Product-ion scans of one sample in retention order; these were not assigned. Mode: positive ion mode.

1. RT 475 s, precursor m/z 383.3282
- [245.080,44]
- [317.215,136]
- [383.328,1000]

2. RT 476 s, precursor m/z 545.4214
- [263.087,8]
- [331.219,6]
- [337.124,9]
- [389.263,11]
- [447.312,11]
- [507.321,6]
- [542.435,9]
- [543.306,8]
- [543.384,30]
- [545.423,1000]

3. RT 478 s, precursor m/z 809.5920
- [184.083,11]
- [317.214,9]
- [337.117,27]
- [414.316,10]
- [493.350,14]
- [805.548,15]
- [806.560,35]
- [807.027,9]
- [807.553,50]
- [809.590,1000]

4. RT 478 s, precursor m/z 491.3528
- [211.104,377]
- [383.149,215]
- [439.209,268]
- [449.319,1000]
- [450.326,326]
- [451.316,84]
- [473.377,84]
- [488.365,151]
- [489.369,520]
- [491.352,910]

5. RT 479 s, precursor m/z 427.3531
- [109.105,58]
- [121.105,25]
- [135.120,35]
- [151.082,41]
- [157.107,29]
- [317.212,41]
- [381.327,95]
- [382.332,25]
- [425.322,150]
- [427.353,1000]

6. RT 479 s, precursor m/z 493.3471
- [211.102,97]
- [383.149,47]
- [439.208,133]
- [440.221,27]
- [449.318,298]
- [450.324,151]
- [477.346,42]
- [490.359,37]
- [491.353,424]
- [493.348,1000]

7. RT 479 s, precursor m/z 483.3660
- [107.089,50]
- [109.105,55]
- [397.335,55]
- [399.308,50]
- [424.218,51]
- [480.279,89]
- [480.372,130]
- [480.558,64]
- [481.378,1000]
- [483.365,830]

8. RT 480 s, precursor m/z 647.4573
- [221.127,19]
- [335.199,19]
- [337.118,595]
- [338.122,45]
- [351.228,27]
- [589.447,18]
- [644.459,99]
- [645.427,127]
- [645.938,20]
- [647.460,1000]

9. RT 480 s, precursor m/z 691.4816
- [337.117,71]
- [365.149,25]
- [375.303,21]
- [687.967,112]
- [688.486,128]
- [688.968,20]
- [689.485,157]
- [689.521,176]
- [689.949,37]
- [691.486,1000]

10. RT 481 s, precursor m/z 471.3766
- [133.105,44]
- [251.056,60]
- [307.120,77]
- [337.217,38]
- [363.184,52]
- [411.339,112]
- [468.360,41]
- [469.312,65]
- [469.363,77]
- [471.381,1000]

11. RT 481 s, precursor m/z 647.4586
- [221.122,44]
- [229.162,76]
- [337.118,774]
- [338.119,99]
- [383.264,33]
- [643.937,106]
- [644.451,161]
- [645.357,40]
- [645.450,253]
- [647.460,1000]

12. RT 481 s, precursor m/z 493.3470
- [211.103,20]
- [383.147,18]
- [439.210,51]
- [441.225,26]
- [449.321,137]
- [450.325,77]
- [467.331,23]
- [473.386,18]
- [491.352,272]
- [493.348,1000]

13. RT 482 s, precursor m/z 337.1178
- [83.088,26]
- [95.090,23]
- [319.205,78]
- [335.197,124]
- [335.238,29]
- [337.117,1000]

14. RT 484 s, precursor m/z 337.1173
- [131.004,23]
- [319.206,46]
- [335.198,100]
- [337.118,1000]

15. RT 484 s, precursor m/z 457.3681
- [119.091,7]
- [121.103,9]
- [135.122,9]
- [165.097,12]
- [421.361,40]
- [422.369,14]
- [437.357,17]
- [439.375,12]
- [455.369,118]
- [457.367,1000]

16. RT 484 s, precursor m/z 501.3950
- [339.229,15]
- [357.242,11]
- [442.227,6]
- [498.300,18]
- [498.377,9]
- [499.264,5]
- [499.358,57]
- [499.383,50]
- [501.394,1000]

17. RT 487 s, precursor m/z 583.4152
- [117.096,8]
- [175.136,7]
- [267.168,22]
- [534.344,16]
- [535.360,16]
- [563.408,10]
- [580.409,19]
- [580.905,12]
- [581.407,35]
- [583.415,1000]

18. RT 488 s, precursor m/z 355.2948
- [81.073,69]
- [119.087,52]
- [121.105,53]
- [135.122,77]
- [145.107,69]
- [147.119,66]
- [159.125,94]
- [161.138,51]
- [355.296,1000]

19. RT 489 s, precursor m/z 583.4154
- [117.096,8]
- [267.168,12]
- [317.185,9]
- [534.343,12]
- [580.380,11]
- [580.418,16]
- [580.868,8]
- [580.909,15]
- [581.402,41]
- [583.416,1000]

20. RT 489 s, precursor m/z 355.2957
- [93.073,51]
- [149.140,77]
- [161.142,51]
- [215.190,59]
- [355.294,1000]

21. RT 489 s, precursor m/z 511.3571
- [95.089,84]
- [121.104,44]
- [142.033,106]
- [149.138,44]
- [159.122,53]
- [197.088,89]
- [493.344,69]
- [508.387,54]
- [509.355,77]
- [511.355,1000]

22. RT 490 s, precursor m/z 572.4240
- [121.106,77]
- [133.105,69]
- [135.122,59]
- [371.253,66]
- [389.262,70]
- [447.313,92]
- [461.376,61]
- [505.354,76]
- [569.423,1000]
- [570.428,485]

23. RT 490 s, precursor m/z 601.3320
- [179.075,155]
- [259.044,179]
- [315.109,427]
- [316.112,61]
- [471.192,107]
- [499.260,128]
- [527.257,165]
- [545.268,146]
- [546.271,55]
- [601.333,1000]

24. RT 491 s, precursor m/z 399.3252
- [397.304,175]
- [399.322,1000]

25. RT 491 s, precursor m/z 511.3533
- [109.104,47]
- [142.033,61]
- [147.123,48]
- [161.138,34]
- [197.089,82]
- [475.392,35]
- [493.344,61]
- [509.351,113]
- [509.375,107]
- [511.355,1000]

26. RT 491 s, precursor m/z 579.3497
- [162.985,88]
- [180.996,390]
- [216.999,106]
- [219.012,83]
- [235.009,365]
- [237.062,115]
- [244.994,172]
- [263.004,1000]
- [319.069,129]
- [577.408,190]

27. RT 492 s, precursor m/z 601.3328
- [179.074,140]
- [259.044,165]
- [315.108,403]
- [316.112,58]
- [471.192,104]
- [499.261,111]
- [501.276,50]
- [527.256,162]
- [545.268,165]
- [601.332,1000]

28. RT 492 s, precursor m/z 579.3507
- [153.000,97]
- [180.997,493]
- [199.008,91]
- [235.009,417]
- [237.060,92]
- [244.993,198]
- [263.005,1000]
- [264.009,107]
- [319.070,166]
- [577.425,85]

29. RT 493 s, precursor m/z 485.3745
- [291.207,14]
- [465.407,14]
- [482.296,47]
- [482.344,18]
- [482.402,50]
- [483.281,25]
- [483.325,34]
- [483.397,167]
- [485.376,1000]

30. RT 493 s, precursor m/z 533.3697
- [95.090,87]
- [233.125,343]
- [247.177,84]
- [281.181,76]
- [283.196,71]
- [311.234,160]
- [321.253,368]
- [530.355,109]
- [530.392,233]
- [531.389,1000]

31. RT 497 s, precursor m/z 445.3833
- [149.102,134]
- [165.098,179]
- [179.075,101]
- [205.127,61]
- [315.105,51]
- [389.186,94]
- [442.339,132]
- [443.349,1000]

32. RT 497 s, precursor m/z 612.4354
- [235.138,16]
- [317.181,21]
- [336.241,13]
- [561.272,16]
- [597.468,14]
- [609.434,99]
- [609.929,43]
- [610.428,51]
- [610.929,14]
- [612.435,1000]

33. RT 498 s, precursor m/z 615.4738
- [269.148,42]
- [315.108,22]
- [317.187,26]
- [597.470,23]
- [612.436,1000]
- [612.938,616]
- [613.444,658]
- [613.938,112]
- [615.480,276]

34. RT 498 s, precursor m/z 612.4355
- [267.168,15]
- [269.150,8]
- [315.103,10]
- [317.187,17]
- [597.468,11]
- [609.368,17]
- [609.432,74]
- [609.929,26]
- [610.434,27]
- [612.437,1000]

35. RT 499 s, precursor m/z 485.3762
- [371.206,50]
- [443.309,67]
- [482.322,52]
- [482.380,113]
- [483.375,340]
- [485.371,1000]

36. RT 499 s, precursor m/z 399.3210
- [137.064,565]
- [151.080,58]
- [156.144,47]
- [163.084,66]
- [177.099,210]
- [191.112,65]
- [337.119,39]
- [397.309,140]
- [399.324,1000]

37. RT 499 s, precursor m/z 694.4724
- [133.094,25]
- [177.118,21]
- [215.134,26]
- [310.252,35]
- [337.116,30]
- [691.521,698]
- [691.952,33]
- [692.472,172]
- [692.521,274]
- [694.475,1000]

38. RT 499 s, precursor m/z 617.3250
- [179.075,121]
- [259.042,124]
- [269.146,118]
- [315.109,251]
- [540.021,208]
- [613.446,138]
- [613.939,348]
- [614.456,455]
- [615.478,1000]
- [617.328,959]

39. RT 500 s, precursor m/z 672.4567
- [89.064,29]
- [117.095,18]
- [133.091,33]
- [177.117,17]
- [283.273,49]
- [333.207,17]
- [535.359,19]
- [669.465,79]
- [670.466,64]
- [672.459,1000]

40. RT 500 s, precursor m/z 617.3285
- [269.147,189]
- [315.108,353]
- [317.185,107]
- [389.184,136]
- [540.023,253]
- [613.442,118]
- [613.941,395]
- [614.451,406]
- [615.478,1000]
- [617.328,854]

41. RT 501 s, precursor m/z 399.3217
- [137.065,335]
- [138.070,35]
- [156.145,37]
- [163.081,81]
- [177.097,124]
- [191.114,74]
- [371.264,32]
- [397.305,98]
- [399.322,1000]

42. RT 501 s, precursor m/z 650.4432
- [281.144,34]
- [337.117,1000]
- [338.119,118]
- [535.353,33]
- [612.440,53]
- [612.936,52]
- [613.429,26]
- [647.492,379]
- [648.447,279]
- [650.446,930]

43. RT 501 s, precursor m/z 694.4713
- [133.092,24]
- [166.095,23]
- [310.249,18]
- [337.118,31]
- [691.520,626]
- [691.985,14]
- [692.476,267]
- [692.521,268]
- [692.970,131]
- [694.474,1000]

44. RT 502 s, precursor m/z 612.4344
- [117.095,10]
- [315.111,13]
- [317.180,19]
- [608.926,9]
- [609.362,14]
- [609.437,47]
- [609.932,17]
- [610.364,11]
- [610.442,21]
- [612.436,1000]

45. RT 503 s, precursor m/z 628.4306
- [133.090,23]
- [177.121,17]
- [283.277,25]
- [335.234,18]
- [447.310,17]
- [471.337,16]
- [625.422,58]
- [626.389,26]
- [626.438,50]
- [628.431,1000]

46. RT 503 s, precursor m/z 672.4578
- [133.090,18]
- [144.081,31]
- [166.095,15]
- [261.122,13]
- [337.116,13]
- [535.358,36]
- [668.944,16]
- [669.465,84]
- [670.457,103]
- [672.459,1000]

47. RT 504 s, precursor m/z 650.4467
- [337.116,879]
- [338.119,155]
- [519.276,35]
- [535.354,45]
- [612.435,34]
- [647.426,87]
- [647.490,417]
- [648.447,273]
- [648.492,210]
- [650.446,1000]

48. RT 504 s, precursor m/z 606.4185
- [175.137,20]
- [177.119,24]
- [261.117,24]
- [331.229,15]
- [535.359,46]
- [536.361,21]
- [603.463,565]
- [604.351,19]
- [604.469,256]
- [606.417,1000]

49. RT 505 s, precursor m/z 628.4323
- [89.063,18]
- [133.091,18]
- [335.231,15]
- [377.225,14]
- [625.427,59]
- [625.478,31]
- [626.074,14]
- [626.356,12]
- [626.435,48]
- [628.431,1000]

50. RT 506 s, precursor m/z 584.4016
- [267.167,34]
- [419.266,24]
- [420.272,20]
- [535.355,204]
- [536.359,68]
- [537.368,20]
- [547.360,24]
- [581.402,64]
- [582.394,74]
- [584.403,1000]

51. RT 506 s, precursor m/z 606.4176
- [89.062,18]
- [133.091,11]
- [365.145,15]
- [377.230,16]
- [535.352,12]
- [603.462,281]
- [604.413,48]
- [604.465,119]
- [604.917,20]
- [606.417,1000]

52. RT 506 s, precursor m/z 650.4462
- [337.117,1000]
- [338.120,175]
- [339.124,31]
- [647.363,27]
- [647.455,86]
- [648.448,221]
- [650.444,117]

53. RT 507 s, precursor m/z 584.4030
- [89.063,20]
- [133.090,18]
- [261.139,21]
- [333.197,21]
- [525.321,19]
- [535.357,35]
- [536.356,21]
- [581.394,45]
- [582.399,56]
- [584.403,1000]

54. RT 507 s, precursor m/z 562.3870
- [207.143,40]
- [281.182,30]
- [337.247,39]
- [339.264,65]
- [559.147,29]
- [559.436,727]
- [560.151,41]
- [560.340,37]
- [560.436,271]
- [562.388,1000]

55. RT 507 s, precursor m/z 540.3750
- [95.088,25]
- [109.105,22]
- [127.114,21]
- [142.031,42]
- [160.160,21]
- [161.136,20]
- [537.357,82]
- [538.313,47]
- [538.374,58]
- [540.375,1000]

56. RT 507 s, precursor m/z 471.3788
- [133.111,33]
- [187.044,100]
- [188.045,24]
- [469.370,97]
- [471.382,1000]

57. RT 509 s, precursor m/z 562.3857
- [101.063,25]
- [165.094,38]
- [207.105,37]
- [207.142,82]
- [251.135,34]
- [311.230,24]
- [339.262,24]
- [559.421,172]
- [560.422,77]
- [562.389,1000]

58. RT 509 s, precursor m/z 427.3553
- [107.086,36]
- [149.102,139]
- [339.235,55]
- [425.376,46]
- [427.353,1000]

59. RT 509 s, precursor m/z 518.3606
- [209.085,72]
- [215.139,34]
- [477.349,55]
- [501.412,77]
- [515.406,664]
- [516.358,187]
- [516.409,303]
- [518.360,1000]

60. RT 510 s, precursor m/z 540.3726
- [97.102,17]
- [109.105,30]
- [133.090,24]
- [142.031,19]
- [362.199,22]
- [537.304,45]
- [537.396,41]
- [538.314,32]
- [538.380,90]
- [540.374,1000]

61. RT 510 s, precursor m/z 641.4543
- [157.109,13]
- [290.183,19]
- [305.166,30]
- [339.231,14]
- [638.437,41]
- [638.936,25]
- [639.338,15]
- [639.432,88]
- [639.928,19]
- [641.454,1000]

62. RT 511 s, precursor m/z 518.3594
- [89.063,29]
- [209.085,62]
- [313.274,24]
- [501.411,29]
- [515.389,129]
- [516.365,149]
- [518.360,1000]

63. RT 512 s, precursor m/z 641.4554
- [117.095,14]
- [290.178,14]
- [305.168,28]
- [337.117,10]
- [621.438,10]
- [638.425,31]
- [638.914,9]
- [639.448,53]
- [639.932,9]
- [641.456,1000]

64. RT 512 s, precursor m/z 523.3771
- [209.085,81]
- [211.102,166]
- [212.104,25]
- [267.128,35]
- [313.286,99]
- [314.288,21]
- [520.386,63]
- [521.361,335]
- [523.377,1000]

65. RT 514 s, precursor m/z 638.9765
- [117.095,426]
- [389.261,391]
- [447.304,351]
- [505.350,220]
- [635.436,543]
- [635.509,362]
- [636.439,492]
- [636.500,338]
- [637.424,871]
- [637.453,1000]

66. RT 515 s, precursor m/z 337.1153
- [335.194,121]
- [337.116,1000]

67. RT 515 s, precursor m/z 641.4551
- [117.095,6]
- [175.138,6]
- [305.165,15]
- [389.264,5]
- [447.309,5]
- [563.386,7]
- [621.439,6]
- [638.460,14]
- [639.480,20]
- [641.455,1000]

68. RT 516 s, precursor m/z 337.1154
- [335.194,154]
- [337.116,1000]

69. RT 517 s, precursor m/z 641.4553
- [175.139,7]
- [305.167,15]
- [389.264,10]
- [447.305,8]
- [505.349,7]
- [563.403,5]
- [638.449,16]
- [638.502,5]
- [639.456,20]
- [641.455,1000]

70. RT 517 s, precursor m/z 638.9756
- [175.137,143]
- [305.164,182]
- [389.263,225]
- [447.309,215]
- [505.345,211]
- [635.434,516]
- [635.501,225]
- [636.436,403]
- [636.506,216]
- [637.460,1000]

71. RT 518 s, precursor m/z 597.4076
- [135.122,58]
- [261.141,269]
- [470.273,94]
- [574.405,91]
- [594.402,95]
- [594.906,89]
- [595.385,111]
- [595.437,236]
- [595.906,60]
- [597.410,1000]

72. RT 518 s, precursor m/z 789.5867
- [184.078,50]
- [395.269,46]
- [397.281,48]
- [415.297,28]
- [771.573,19]
- [772.587,16]
- [786.553,39]
- [787.571,678]
- [789.585,1000]

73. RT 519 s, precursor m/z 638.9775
- [157.108,122]
- [305.166,292]
- [313.204,172]
- [389.266,152]
- [447.306,183]
- [635.450,432]
- [635.503,298]
- [636.438,503]
- [636.511,271]
- [637.456,1000]

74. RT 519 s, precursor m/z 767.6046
- [309.268,50]
- [337.263,74]
- [339.283,39]
- [355.274,246]
- [356.278,72]
- [357.290,1000]
- [358.294,293]
- [373.286,74]
- [729.569,70]
- [730.570,38]

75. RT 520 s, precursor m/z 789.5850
- [184.080,138]
- [337.120,32]
- [397.280,60]
- [449.338,39]
- [771.581,34]
- [786.040,31]
- [786.532,131]
- [787.032,63]
- [787.572,476]
- [789.587,1000]

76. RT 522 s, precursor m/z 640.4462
- [115.079,30]
- [305.166,48]
- [637.406,78]
- [637.457,179]
- [637.519,94]
- [637.922,48]
- [638.439,72]
- [638.466,82]
- [638.530,29]
- [640.448,1000]

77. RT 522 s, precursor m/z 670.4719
- [186.130,17]
- [631.444,14]
- [667.472,91]
- [667.531,122]
- [667.975,19]
- [668.408,23]
- [668.478,85]
- [668.531,64]
- [668.959,18]
- [670.477,1000]

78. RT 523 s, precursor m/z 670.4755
- [447.301,10]
- [505.346,8]
- [667.454,38]
- [667.521,47]
- [667.958,17]
- [668.421,10]
- [668.469,27]
- [668.532,30]
- [668.763,12]
- [670.476,1000]

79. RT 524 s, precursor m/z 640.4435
- [305.167,47]
- [317.185,31]
- [637.429,238]
- [637.455,249]
- [637.515,110]
- [637.922,97]
- [638.443,124]
- [638.523,55]
- [638.926,60]
- [640.447,1000]

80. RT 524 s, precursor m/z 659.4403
- [115.078,141]
- [117.095,224]
- [305.167,283]
- [505.348,141]
- [656.095,190]
- [656.440,485]
- [656.764,186]
- [656.958,288]
- [657.504,1000]
- [659.440,720]

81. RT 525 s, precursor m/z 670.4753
- [447.305,6]
- [505.344,6]
- [667.485,11]
- [667.521,15]
- [668.538,9]
- [668.768,6]
- [670.476,1000]

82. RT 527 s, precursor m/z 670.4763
- [117.094,6]
- [389.265,10]
- [447.308,5]
- [667.425,10]
- [667.534,16]
- [668.456,5]
- [668.530,6]
- [670.476,1000]

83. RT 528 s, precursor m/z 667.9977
- [117.093,386]
- [175.137,365]
- [505.349,481]
- [524.525,331]
- [621.435,274]
- [664.456,339]
- [664.478,321]
- [665.424,354]
- [665.510,1000]
- [666.449,289]

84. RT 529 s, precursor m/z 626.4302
- [491.327,79]
- [603.432,68]
- [623.049,761]
- [623.426,214]
- [624.053,196]
- [624.387,50]
- [624.432,116]
- [624.497,49]
- [624.741,126]
- [626.430,1000]

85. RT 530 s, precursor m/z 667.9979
- [117.095,462]
- [505.350,316]
- [524.520,831]
- [525.521,326]
- [664.444,481]
- [664.779,369]
- [665.113,389]
- [665.447,752]
- [665.508,1000]
- [666.456,312]

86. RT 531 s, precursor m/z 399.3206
- [397.341,173]
- [399.321,1000]

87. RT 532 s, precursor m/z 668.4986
- [389.255,279]
- [447.305,285]
- [524.517,860]
- [525.523,292]
- [665.108,221]
- [665.451,982]
- [665.513,1000]
- [666.444,383]
- [666.505,626]
- [666.761,549]

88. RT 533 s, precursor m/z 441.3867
- [95.087,42]
- [109.105,42]
- [135.085,48]
- [149.101,42]
- [215.183,49]
- [235.175,62]
- [287.246,119]
- [438.361,64]
- [439.359,77]
- [441.385,1000]

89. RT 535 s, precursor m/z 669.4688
- [115.078,24]
- [525.522,26]
- [666.456,56]
- [666.521,67]
- [666.767,46]
- [667.102,56]
- [667.460,129]
- [667.507,84]
- [667.769,28]
- [669.469,1000]

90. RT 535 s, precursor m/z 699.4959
- [117.093,18]
- [349.193,16]
- [401.237,12]
- [669.966,14]
- [696.109,16]
- [696.464,47]
- [696.974,21]
- [697.480,103]
- [697.978,33]
- [699.497,1000]

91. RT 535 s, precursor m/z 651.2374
- [337.115,1000]
- [338.117,164]
- [339.124,37]
- [648.448,68]
- [648.945,76]
- [649.433,105]

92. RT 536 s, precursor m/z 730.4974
- [659.435,47]
- [699.494,134]
- [699.998,65]
- [726.853,44]
- [727.197,32]
- [727.499,108]
- [727.541,77]
- [727.824,34]
- [728.500,161]
- [730.501,1000]

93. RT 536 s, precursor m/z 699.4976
- [117.094,14]
- [226.960,14]
- [349.191,17]
- [621.437,8]
- [696.476,15]
- [696.787,10]
- [696.976,13]
- [697.481,46]
- [697.977,22]
- [699.497,1000]

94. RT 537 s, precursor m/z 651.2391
- [337.114,1000]
- [338.118,207]
- [339.118,28]
- [648.442,63]
- [648.943,51]
- [649.439,197]
- [649.520,22]

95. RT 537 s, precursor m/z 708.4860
- [365.146,456]
- [366.148,93]
- [641.427,62]
- [705.475,125]
- [705.971,70]
- [706.163,111]
- [706.422,39]
- [706.493,307]
- [706.838,75]
- [708.483,1000]

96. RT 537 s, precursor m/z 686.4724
- [117.094,66]
- [175.139,31]
- [389.257,37]
- [505.349,36]
- [683.467,39]
- [684.130,33]
- [684.464,61]
- [684.537,162]
- [684.796,41]
- [686.471,1000]

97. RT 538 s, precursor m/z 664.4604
- [133.088,13]
- [144.082,16]
- [337.118,18]
- [522.507,14]
- [524.518,58]
- [661.452,73]
- [661.692,18]
- [661.943,18]
- [662.476,55]
- [664.456,1000]

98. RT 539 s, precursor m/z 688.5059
- [117.094,50]
- [175.140,44]
- [389.264,37]
- [447.304,57]
- [505.353,34]
- [563.392,37]
- [685.466,37]
- [685.537,52]
- [686.471,1000]
- [686.972,734]

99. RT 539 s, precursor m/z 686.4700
- [117.095,88]
- [175.136,46]
- [389.260,72]
- [447.303,88]
- [505.347,56]
- [621.435,46]
- [683.462,84]
- [684.457,59]
- [684.539,162]
- [686.472,1000]

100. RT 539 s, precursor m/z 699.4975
- [117.094,7]
- [389.260,7]
- [447.303,6]
- [505.347,8]
- [664.462,6]
- [664.955,8]
- [696.490,8]
- [697.486,10]
- [697.986,7]
- [699.497,1000]

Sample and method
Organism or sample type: Homo sapiens
Instrument: impact
Preparation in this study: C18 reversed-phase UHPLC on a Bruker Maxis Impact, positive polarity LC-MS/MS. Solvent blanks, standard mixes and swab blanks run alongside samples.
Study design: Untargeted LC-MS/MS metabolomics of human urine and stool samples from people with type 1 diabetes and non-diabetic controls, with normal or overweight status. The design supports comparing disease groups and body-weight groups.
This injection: material: Stool; method: C18 RP-UHPLC, positive mode, Bruker Maxis Impact
Study: SEED - Disease-associated microbial species, for disease diagnosis and preventionof Type I diabetes
MassIVE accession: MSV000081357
